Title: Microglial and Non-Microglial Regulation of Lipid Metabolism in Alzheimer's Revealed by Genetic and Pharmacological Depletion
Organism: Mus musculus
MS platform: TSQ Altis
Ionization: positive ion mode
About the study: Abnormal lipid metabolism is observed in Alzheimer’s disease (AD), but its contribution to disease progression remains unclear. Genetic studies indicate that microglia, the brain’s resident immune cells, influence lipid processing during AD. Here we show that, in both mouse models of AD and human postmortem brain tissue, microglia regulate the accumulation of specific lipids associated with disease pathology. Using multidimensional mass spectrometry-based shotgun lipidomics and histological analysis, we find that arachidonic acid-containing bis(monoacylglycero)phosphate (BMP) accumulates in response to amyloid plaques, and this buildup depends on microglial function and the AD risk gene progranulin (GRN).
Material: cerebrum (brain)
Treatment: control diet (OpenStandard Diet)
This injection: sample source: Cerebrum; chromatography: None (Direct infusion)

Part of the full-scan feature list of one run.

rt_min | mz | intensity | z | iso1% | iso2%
9.33 | 973.6 | 7.9e4 | - | - | -
9.33 | 908.0 | 7.8e4 | - | - | -
9.33 | 972.5 | 7.4e4 | - | - | -
9.33 | 644.3 | 6.0e4 | - | - | -
9.35 | 442.2 | 1.8e5 | - | - | -
9.35 | 479.2 | 1.7e5 | - | - | -
9.35 | 460.2 | 1.3e5 | - | - | -
9.35 | 541.2 | 1.3e5 | - | - | -
9.35 | 577.3 | 1.0e5 | - | - | -
9.35 | 646.5 | 8.4e4 | - | - | -
9.35 | 578.3 | 8.3e4 | - | - | -
9.35 | 657.5 | 7.0e4 | - | - | -
9.37 | 551.4 | 1.7e5 | - | - | -
9.37 | 574.9 | 1.5e5 | - | - | -
9.37 | 432.2 | 1.1e5 | - | - | -
9.37 | 518.3 | 1.1e5 | - | - | -
9.37 | 539.3 | 1.1e5 | - | - | -
9.37 | 615.4 | 1.1e5 | - | - | -
9.37 | 887.6 | 1.0e5 | - | - | -
9.37 | 911.5 | 9.3e4 | - | - | -
9.37 | 660.4 | 8.9e4 | - | - | -
9.37 | 558.3 | 8.7e4 | - | - | -
9.37 | 979.4 | 8.3e4 | - | - | -
9.37 | 714.2 | 7.5e4 | - | - | -
9.37 | 874.9 | 6.9e4 | - | - | -
9.37 | 612.5 | 6.9e4 | - | - | -
9.39 | 359.1 | 1.7e5 | - | - | -
9.39 | 566.4 | 1.7e5 | - | - | -
9.39 | 554.3 | 1.2e5 | - | - | -
9.39 | 866.5 | 1.1e5 | - | - | -
9.39 | 565.4 | 1.1e5 | - | - | -
9.39 | 727.0 | 1.1e5 | - | - | -
9.39 | 540.2 | 1.0e5 | - | - | -
9.39 | 690.1 | 1.0e5 | - | - | -
9.39 | 625.8 | 9.7e4 | - | - | -
9.39 | 902.7 | 9.4e4 | - | - | -
9.39 | 581.3 | 8.9e4 | - | - | -
9.39 | 992.9 | 8.7e4 | 1 | 60 | -
9.39 | 382.2 | 8.4e4 | - | - | -
9.39 | 944.5 | 7.4e4 | - | - | -
9.39 | 963.4 | 7.2e4 | - | - | -
9.39 | 380.1 | 6.8e4 | - | - | -
9.41 | 373.1 | 1.5e5 | - | - | -
9.41 | 431.2 | 1.4e5 | - | - | -
9.41 | 384.2 | 1.2e5 | - | - | -
9.41 | 932.6 | 8.5e4 | - | - | -
9.41 | 600.0 | 8.2e4 | - | - | -
9.41 | 891.6 | 8.0e4 | - | - | -
9.41 | 970.6 | 8.0e4 | - | - | -
9.41 | 358.2 | 7.6e4 | - | - | -
9.41 | 908.7 | 7.1e4 | - | - | -
9.41 | 952.4 | 7.0e4 | - | - | -
9.41 | 914.3 | 6.9e4 | - | - | -
9.44 | 450.2 | 1.8e5 | - | - | -
9.44 | 391.2 | 1.4e5 | - | - | -
9.44 | 389.1 | 1.4e5 | - | - | -
9.44 | 677.8 | 1.0e5 | - | - | -
9.44 | 878.5 | 9.3e4 | - | - | -
9.44 | 953.3 | 8.4e4 | 1 | 83 | -
9.44 | 672.2 | 6.9e4 | - | - | -
9.46 | 675.7 | 1.8e5 | - | - | -
9.46 | 415.2 | 1.8e5 | - | - | -
9.46 | 445.2 | 1.7e5 | - | - | -
9.46 | 491.3 | 1.6e5 | - | - | -
9.46 | 495.2 | 1.5e5 | - | - | -
9.46 | 472.3 | 1.4e5 | - | - | -
9.46 | 446.2 | 1.3e5 | - | - | -
9.46 | 707.2 | 1.1e5 | - | - | -
9.46 | 464.2 | 1.1e5 | - | - | -
9.46 | 576.3 | 1.0e5 | - | - | -
9.46 | 552.3 | 9.1e4 | - | - | -
9.46 | 514.2 | 9.0e4 | - | - | -
9.46 | 945.5 | 8.5e4 | - | - | -
9.46 | 733.8 | 8.5e4 | - | - | -
9.46 | 616.4 | 8.4e4 | - | - | -
9.46 | 981.7 | 7.5e4 | - | - | -
9.46 | 556.3 | 7.0e4 | - | - | -
9.46 | 956.6 | 6.7e4 | - | - | -
9.48 | 573.4 | 1.8e5 | - | - | -
9.48 | 629.3 | 1.6e5 | - | - | -
9.48 | 499.3 | 1.4e5 | - | - | -
9.48 | 872.5 | 1.3e5 | - | - | -
9.48 | 718.5 | 1.3e5 | - | - | -
9.48 | 395.2 | 1.2e5 | - | - | -
9.48 | 546.3 | 1.2e5 | - | - | -
9.48 | 519.3 | 1.1e5 | - | - | -
9.48 | 687.9 | 1.1e5 | - | - | -
9.48 | 480.1 | 1.1e5 | - | - | -
9.48 | 374.2 | 1.0e5 | - | - | -
9.48 | 958.6 | 1.0e5 | - | - | -
9.48 | 916.6 | 8.3e4 | - | - | -
9.48 | 678.6 | 8.3e4 | - | - | -
9.48 | 665.0 | 8.0e4 | - | - | -
9.50 | 567.3 | 1.7e5 | - | - | -
9.50 | 462.2 | 1.4e5 | - | - | -
9.50 | 588.4 | 9.6e4 | - | - | -
9.50 | 500.3 | 8.4e4 | - | - | -
9.50 | 522.3 | 7.9e4 | - | - | -
9.52 | 371.2 | 1.5e5 | - | - | -
9.52 | 600.2 | 9.7e4 | - | - | -
